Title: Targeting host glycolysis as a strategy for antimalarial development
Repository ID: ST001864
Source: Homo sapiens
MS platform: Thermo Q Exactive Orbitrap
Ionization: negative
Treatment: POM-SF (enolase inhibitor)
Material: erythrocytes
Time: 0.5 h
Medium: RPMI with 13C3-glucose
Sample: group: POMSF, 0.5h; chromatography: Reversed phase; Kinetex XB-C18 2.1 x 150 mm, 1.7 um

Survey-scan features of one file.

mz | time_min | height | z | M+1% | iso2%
276.863 | 1.24 | 6.6e4 | - | - | -
274.905 | 1.24 | 6.4e4 | - | - | -
207.050 | 1.24 | 6.3e4 | - | - | -
470.859 | 1.24 | 6.3e4 | - | - | -
292.966 | 1.24 | 6.2e4 | - | - | -
189.040 | 1.24 | 6.0e4 | - | - | -
259.022 | 1.24 | 4.4e4 | - | - | -
210.060 | 1.24 | 4.2e4 | - | - | -
284.934 | 1.24 | 4.0e4 | - | - | -
214.949 | 1.25 | 2.3e5 | - | - | -
468.861 | 1.25 | 6.7e4 | - | - | -
356.869 | 1.25 | 5.2e4 | - | - | -
422.930 | 1.25 | 4.7e4 | - | - | -
184.959 | 1.25 | 4.1e4 | - | - | -
126.995 | 1.25 | 3.2e4 | - | - | -
141.016 | 1.26 | 1.7e7 | 1 | 4 | 1
131.081 | 1.26 | 5.8e5 | - | - | -
410.903 | 1.26 | 2.9e5 | - | - | -
394.929 | 1.26 | 2.2e5 | - | - | -
194.946 | 1.26 | 1.5e5 | - | - | -
178.972 | 1.26 | 1.5e5 | - | - | -
403.000 | 1.26 | 1.5e5 | - | - | -
492.906 | 1.26 | 1.3e5 | - | - | -
396.926 | 1.26 | 1.1e5 | - | - | -
486.833 | 1.26 | 8.5e4 | - | - | -
398.885 | 1.26 | 8.4e4 | - | - | -
298.949 | 1.26 | 8.0e4 | - | - | -
494.865 | 1.26 | 7.5e4 | - | - | -
590.883 | 1.26 | 7.5e4 | - | - | -
412.861 | 1.26 | 7.4e4 | - | - | -
378.955 | 1.26 | 7.3e4 | - | - | -
606.857 | 1.26 | 5.7e4 | - | - | -
87.035 | 1.26 | 5.6e4 | - | - | -
280.978 | 1.26 | 5.5e4 | - | - | -
608.855 | 1.26 | 5.2e4 | - | - | -
576.868 | 1.26 | 4.6e4 | - | - | -
472.817 | 1.26 | 4.4e4 | - | - | -
574.909 | 1.26 | 4.1e4 | - | - | -
200.972 | 1.26 | 4.0e4 | - | - | -
582.813 | 1.26 | 3.8e4 | - | - | -
390.854 | 1.26 | 3.1e4 | - | - | -
156.990 | 1.27 | 1.4e7 | 1 | 5 | 7
89.023 | 1.27 | 3.6e6 | - | - | -
238.993 | 1.27 | 8.7e5 | 1 | 8 | -
336.971 | 1.27 | 8.0e5 | - | - | -
223.019 | 1.27 | 6.2e5 | 1 | 8 | -
320.997 | 1.27 | 5.7e5 | 1 | 8 | -
352.945 | 1.27 | 5.4e5 | - | - | -
254.968 | 1.27 | 5.1e5 | - | - | -
144.972 | 1.27 | 2.5e5 | - | - | -
305.023 | 1.27 | 2.0e5 | - | - | -
420.932 | 1.27 | 1.9e5 | - | - | -
314.924 | 1.27 | 1.5e5 | - | - | -
516.950 | 1.27 | 1.5e5 | - | - | -
508.880 | 1.27 | 1.4e5 | - | - | -
354.943 | 1.27 | 1.2e5 | - | - | -
338.968 | 1.27 | 1.2e5 | - | - | -
502.935 | 1.27 | 9.3e4 | - | - | -
500.977 | 1.27 | 8.2e4 | - | - | -
510.877 | 1.27 | 7.8e4 | - | - | -
420.972 | 1.27 | 6.1e4 | - | - | -
486.961 | 1.27 | 5.5e4 | - | - | -
584.810 | 1.27 | 4.8e4 | - | - | -
566.839 | 1.27 | 4.6e4 | - | - | -
473.307 | 1.27 | 4.1e4 | - | - | -
438.041 | 1.27 | 4.0e4 | - | - | -
598.954 | 1.27 | 3.6e4 | - | - | -
419.977 | 1.27 | 3.4e4 | - | - | -
526.852 | 1.28 | 3.5e4 | - | - | -
394.234 | 1.28 | 3.1e4 | - | - | -
97.039 | 1.29 | 2.1e5 | - | - | -
213.085 | 1.29 | 9.3e4 | - | - | -
211.929 | 1.29 | 4.5e4 | - | - | -
298.931 | 1.29 | 4.3e4 | - | - | -
141.023 | 1.29 | 4.0e4 | - | - | -
466.870 | 1.29 | 3.9e4 | - | - | -
454.938 | 1.29 | 3.5e4 | - | - | -
205.014 | 1.29 | 3.2e4 | - | - | -
127.995 | 1.29 | 3.1e4 | - | - | -
150.066 | 1.29 | 3.1e4 | - | - | -
368.893 | 1.30 | 5.0e4 | - | - | -
120.055 | 1.30 | 4.1e4 | - | - | -
90.934 | 1.33 | 3.7e4 | - | - | -
74.960 | 1.33 | 3.6e4 | - | - | -
134.924 | 1.33 | 3.3e4 | - | - | -
454.238 | 1.33 | 2.6e4 | - | - | -
176.980 | 1.34 | 3.4e5 | 1 | 10 | 43
152.935 | 1.34 | 9.2e4 | - | - | -
154.932 | 1.34 | 5.9e4 | - | - | -
162.964 | 1.34 | 5.8e4 | - | - | -
202.029 | 1.34 | 5.0e4 | - | - | -
258.984 | 1.34 | 4.6e4 | - | - | -
274.958 | 1.34 | 4.3e4 | - | - | -
259.073 | 1.34 | 3.8e4 | - | - | -
152.917 | 1.34 | 3.7e4 | - | - | -
259.049 | 1.34 | 3.3e4 | - | - | -
356.961 | 1.34 | 2.7e4 | - | - | -
275.047 | 1.35 | 4.2e4 | - | - | -
136.943 | 1.35 | 3.5e4 | - | - | -
406.917 | 1.37 | 3.3e4 | - | - | -
